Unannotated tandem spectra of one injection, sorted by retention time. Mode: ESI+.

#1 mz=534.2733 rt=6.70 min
      mass       Int.
  362.2328        999
  465.2528        519
  447.2420        475
  344.2220        240
  429.2308        144
  511.2598        139
  411.2206         91
  483.2647         65
  262.9244         62
  362.1874         52
  326.2142         47
  493.2447         42

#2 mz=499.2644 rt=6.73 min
      mass       Int.
  453.2588        999
  431.2770        348
   90.9773        300
  226.9518         94
  158.9644         69

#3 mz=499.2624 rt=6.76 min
      mass       Int.
  453.2588        999
  431.2766        313
   90.9772        235
  226.9522         62
  158.9644         58

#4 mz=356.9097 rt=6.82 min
      mass       Int.
   90.9772        999
  220.9346        857
  288.9218        370

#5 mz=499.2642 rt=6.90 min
      mass       Int.
  431.2768        999
  453.2587        967
   90.9772        228

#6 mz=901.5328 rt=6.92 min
      mass       Int.
  465.2524        999
  855.5278        769
  447.2423        565
  429.2300        173
  411.2201         96
  483.2618         90
  511.2584         56
  488.2681         50
  493.2492         41

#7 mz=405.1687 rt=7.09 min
      mass       Int.
  323.1961        999
  341.2064        793
  405.1679        631
  126.9439        123
  277.2162        115
  351.2291         53
  125.9360         44
  294.3545         44
  303.0536         44
  362.3612         44

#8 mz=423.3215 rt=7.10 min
      mass       Int.
  423.3198        999
  405.3114        259
  114.0917        162
  257.1900        152
  131.1181        112
  115.0870         90
  157.0973         77
  387.3006         72
  229.1957         62
  187.1114         28
   81.0705         27
   98.0606         21
  109.1014         20
  131.0859         20

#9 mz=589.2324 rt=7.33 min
      mass       Int.
  453.2588        999
  521.2465        477
  589.2316        106
  435.2491         56

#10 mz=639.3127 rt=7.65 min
      mass       Int.
  224.0659        999
  335.1344        909
  639.3137        421
  347.1342        318
  337.1507        295
  212.0659        289
  313.1519        219
  315.1668        143
  619.3107         41

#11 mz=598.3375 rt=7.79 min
      mass       Int.
  162.0550        999
  208.0605        648
  190.0500        388
  146.0602        196
  180.1020         60
  355.2626         40

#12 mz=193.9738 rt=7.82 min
      mass       Int.
  153.0410        999
  135.0440        388
  130.0170        344
  170.9580        198
  152.9474        180
  111.9688        161
  170.9734        155
  141.9708        117
  142.9780         82
  112.0067         81
   98.0609         70
  154.0249         68
  129.9789         65
  177.0551         59

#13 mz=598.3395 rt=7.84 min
      mass       Int.
  162.0550        999
  208.0605        754
  190.0499        428
  146.0604         41

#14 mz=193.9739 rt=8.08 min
      mass       Int.
  153.0409        999
  135.0442        325
  130.0170        291
  170.9580        222
  170.9734        196
  152.9471        173
  111.9685        113
  154.0246         97
  141.9704         85
  148.0762         74
  166.0861         62
  177.0552         53
  129.9788         51
  110.0351         50

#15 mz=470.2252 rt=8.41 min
      mass       Int.
  409.1729        999
  470.2255        360
  167.9798        296
  124.9376         96

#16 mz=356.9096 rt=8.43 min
      mass       Int.
   90.9773        999
  220.9347        839
  288.9224        401

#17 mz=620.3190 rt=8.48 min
      mass       Int.
  230.0427        999
  620.3199        835
  413.2667        249

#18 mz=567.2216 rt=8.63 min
      mass       Int.
  567.2224        999
  539.2277        825
  437.2647        241
  499.2350        215
  471.2397        183
  453.2289        122
  481.2246        104
   90.9773         65
  521.2166         60
  517.2460         52

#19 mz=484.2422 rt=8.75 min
      mass       Int.
  423.1886        999
  299.2583        582
  484.2419        447
  167.9798        295
   88.0388        223
  155.0105        149
  106.0491         97
  379.2245         95
  124.9377         73
  312.2533         50
   98.9835         44
   95.0849         42

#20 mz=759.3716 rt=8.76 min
      mass       Int.
  759.3724        999
  209.0775        149
  392.1546        123
  521.2006         54
  350.1445         47
  241.0682         36
  109.0379         32
  555.1894         30
  729.3672         25
  525.1785         22
  305.1242         22
  338.1210         21
  535.1550         20
  741.3575         18

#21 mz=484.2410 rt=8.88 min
      mass       Int.
  423.1886        999
  484.2417        427
  167.9798        266
  124.9378         70

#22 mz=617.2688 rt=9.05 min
      mass       Int.
  437.2043        999
  286.9904        463
  617.2679        178

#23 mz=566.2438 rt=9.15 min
      mass       Int.
  437.2041        999
  498.2566        771
  167.9798        275

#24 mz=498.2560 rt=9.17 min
      mass       Int.
  437.2039        999
  498.2570        417
  167.9797        300
  124.9377         75
  313.2737         58
  184.0734         57

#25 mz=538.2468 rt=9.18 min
      mass       Int.
  449.1978        999
  492.2397        533
  210.9679        149
  431.1870        129
  172.9524        112
  154.9418        107
  228.9777        100
  393.1733         72
  467.2065         63
  136.9313         56
  197.9833         54
  436.2126         42

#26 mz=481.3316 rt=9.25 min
      mass       Int.
  481.3306        999
  340.2932        142
  397.2732         56
  313.2146         22
  339.2929         20
  404.0553         19
  341.2086         15
   83.0864         11
  129.9361          9

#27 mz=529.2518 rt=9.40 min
      mass       Int.
  437.2040        999
  198.9744        653
  529.2502        419

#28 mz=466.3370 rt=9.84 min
      mass       Int.
  294.3156        999
  466.3336        939
  312.3262        478
  448.3196        300
  392.2912         74
  262.9222         64
  155.0109         60
   84.0815         51
  431.3133         46

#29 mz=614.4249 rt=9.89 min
      mass       Int.
  123.0444        999
  403.3574        835
  147.0444        126
  427.3585         70
  468.3607         53

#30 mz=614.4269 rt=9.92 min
      mass       Int.
  123.0444        999
  403.3575        512
  421.3681        302
  147.0441        160
  427.3571         49
   89.0604         46

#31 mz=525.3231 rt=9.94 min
      mass       Int.
  353.3053        999
  155.0106        104
   95.0847         73
  489.2985         68
   98.9832         66
   83.0849         63
   81.0693         54
   97.1003         54

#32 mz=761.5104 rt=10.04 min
      mass       Int.
  761.5113        999
  325.2113        197
  425.2447        100
  459.2906         60
  499.2834         18
   89.0605         15
  325.2480         12
  557.2872         11
  339.2273         10
  629.7484          9
  163.0160          9
  111.0396          8
  189.0386          8

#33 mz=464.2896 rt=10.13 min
      mass       Int.
  464.2888        999
  315.2290        264
  300.0630        106
  299.0612         61
  187.0370         46
  225.0434         42
  223.0642         41
  226.0439         39
  224.0641         38
  167.0554         34
  356.0718         33
  262.2823         25
  286.0111         24
  192.1124         23

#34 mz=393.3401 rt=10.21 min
      mass       Int.
  123.0443        999
  375.3258        226
  361.2740        165

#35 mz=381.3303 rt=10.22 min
      mass       Int.
  381.3302        999
  145.0428        146
  129.0480        123
  363.3184         60
  365.2990         33
  131.0277         24
  347.2857         17
  147.0221         10
  113.0169          8

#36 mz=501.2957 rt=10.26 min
      mass       Int.
  501.2950        999
  483.3451        115
  321.2763         72
  337.2128         23
  203.0674         22
  486.3306         15
   90.9771          9
  468.3185          7
  453.3327          6

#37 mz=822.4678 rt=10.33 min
      mass       Int.
  822.4684        999
  327.2268        645
  430.1754        167
   88.9979         78
  749.4409         60
  459.1817         50
  448.1877         44
  162.9081         36
  474.2029         35
  454.1805         34

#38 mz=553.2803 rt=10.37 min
      mass       Int.
  485.3610        999
  184.0741        155
  349.2132        110
  315.6855        103
  472.4585        102
  264.8359         92

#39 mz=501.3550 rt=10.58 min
      mass       Int.
  501.3508        999
  483.3436        694
  219.0629        459
  468.3556        272
  457.3637        214
  175.0734        167
  305.2804        103
  201.0520        101
   90.9771         86
   95.0864         84
  440.3253         80
  147.0440         70
  203.0962         51
  144.0165         49

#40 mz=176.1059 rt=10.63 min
      mass       Int.
  135.0792        999
  176.1057        461
  134.0714        396
   94.0530        125
   82.0531         70
  153.0896         45

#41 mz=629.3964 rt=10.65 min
      mass       Int.
  356.0706        999
   91.0580        745
  285.0097        734
  355.0700        696
  286.0100        524
  629.3979        522
  223.0638        506
  299.0619        447
  300.0625        386
  225.0430        342
  372.1022        295
  360.0292        294
  224.0643        268
  359.0286        218

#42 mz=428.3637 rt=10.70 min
      mass       Int.
  165.0912        999
  428.3647        682
  164.0833        281
  166.0945        212
  205.1226        107
   81.0706         51

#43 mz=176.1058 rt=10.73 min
      mass       Int.
  135.0791        999
  176.1057        452
  134.0714        413
   94.0530        123
   82.0531         77
  153.0897         43
  108.0686         41

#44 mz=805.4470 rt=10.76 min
      mass       Int.
  805.4476        999
  251.0918        366
  177.0548        362
  273.0738        270
  611.3926        172
  145.0289         63
  555.3654         54
  637.3737         27
  258.0508         26
  644.2471         21
  702.5083         20
   81.0704         18
  521.4423         17
  395.2984         17

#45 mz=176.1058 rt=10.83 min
      mass       Int.
  135.0792        999
  176.1058        446
  134.0715        423
   94.0531        130
   82.0532         83
  108.0686         45
   95.0609         42
   93.0453         41

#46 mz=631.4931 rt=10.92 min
      mass       Int.
  631.4901        999
  333.2403        997
  321.2401        422

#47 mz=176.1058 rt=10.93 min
      mass       Int.
  135.0791        999
  176.1057        447
  134.0714        426
   94.0530        126
   82.0531         73
  153.0896         43
  108.0686         42

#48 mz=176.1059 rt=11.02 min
      mass       Int.
  135.0791        999
  134.0714        440
  176.1056        438
   94.0530        134
   82.0531         72
  108.0685         47
  153.0896         43

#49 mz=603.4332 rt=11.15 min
      mass       Int.
  603.4362        999
  324.2043        367
  267.1334        329
  116.9931         52
   77.9697         38
  131.0087         35
  103.9853         31
  164.9966         25
  592.9810         25
  220.2253         25
  213.0877         25
  462.4044         24
  395.0988         23
  522.8942         23

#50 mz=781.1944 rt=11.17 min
      mass       Int.
  781.1877        999
  301.0620        125
   91.0582        125
  358.0715        120
  357.0697        105
  287.0100         91
  361.0279         61
  356.0718         56
  302.0614         54
  300.0651         52
  299.0644         51
  362.0275         46
  363.0258         46
  374.0984         43

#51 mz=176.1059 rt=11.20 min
      mass       Int.
  135.0791        999
  134.0714        439
  176.1057        415
   94.0530        136
   82.0532         64
   93.0452         43
  108.0686         43

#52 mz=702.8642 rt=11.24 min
      mass       Int.
  226.9517        999
  158.9642        563
   90.9772        441
  362.9268        175
  294.9392         68

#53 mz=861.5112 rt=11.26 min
      mass       Int.
  861.5117        999
  251.0915        398
  177.0548        326
  273.0731        301
  667.4534        173
  145.0294         72
  765.9939         32
  625.4171         30
  611.4258         29
  220.1337         27
  490.4024         27
  235.2004         26
  273.0975         25
  333.0763         23

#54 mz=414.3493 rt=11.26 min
      mass       Int.
  414.3492        999
  151.0755        836
  191.1067        275
  150.0677        243
  152.0835         76
  164.0833         36
  205.1227         36

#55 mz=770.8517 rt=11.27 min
      mass       Int.
  226.9516        999
  158.9642        536
   90.9772        380
  362.9266        228
  430.9140         84
  294.9391         63

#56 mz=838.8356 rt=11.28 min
      mass       Int.
  226.9516        999
  158.9643        457
   90.9772        288
  362.9266        245
  430.9139        191
  294.9384         52

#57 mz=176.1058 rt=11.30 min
      mass       Int.
  135.0791        999
  176.1057        463
  134.0714        399
   94.0530        112
   82.0531         62
  153.0897         51

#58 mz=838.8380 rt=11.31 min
      mass       Int.
  226.9516        999
  158.9642        407
   90.9772        284
  362.9267        274
  430.9142        177
  294.9387         57

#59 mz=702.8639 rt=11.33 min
      mass       Int.
  226.9516        999
  158.9642        516
   90.9772        391
  362.9265        202
  294.9392         60
  430.9135         55

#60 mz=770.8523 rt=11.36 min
      mass       Int.
  226.9516        999
  158.9643        510
   90.9772        356
  362.9266        210
  430.9139         95
  294.9397         62

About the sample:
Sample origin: Mus musculus
Mass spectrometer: Q Exactive
Health: healthy
Extract: methanol-water (4:1)
Method: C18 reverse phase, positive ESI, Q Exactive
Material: feces
Project: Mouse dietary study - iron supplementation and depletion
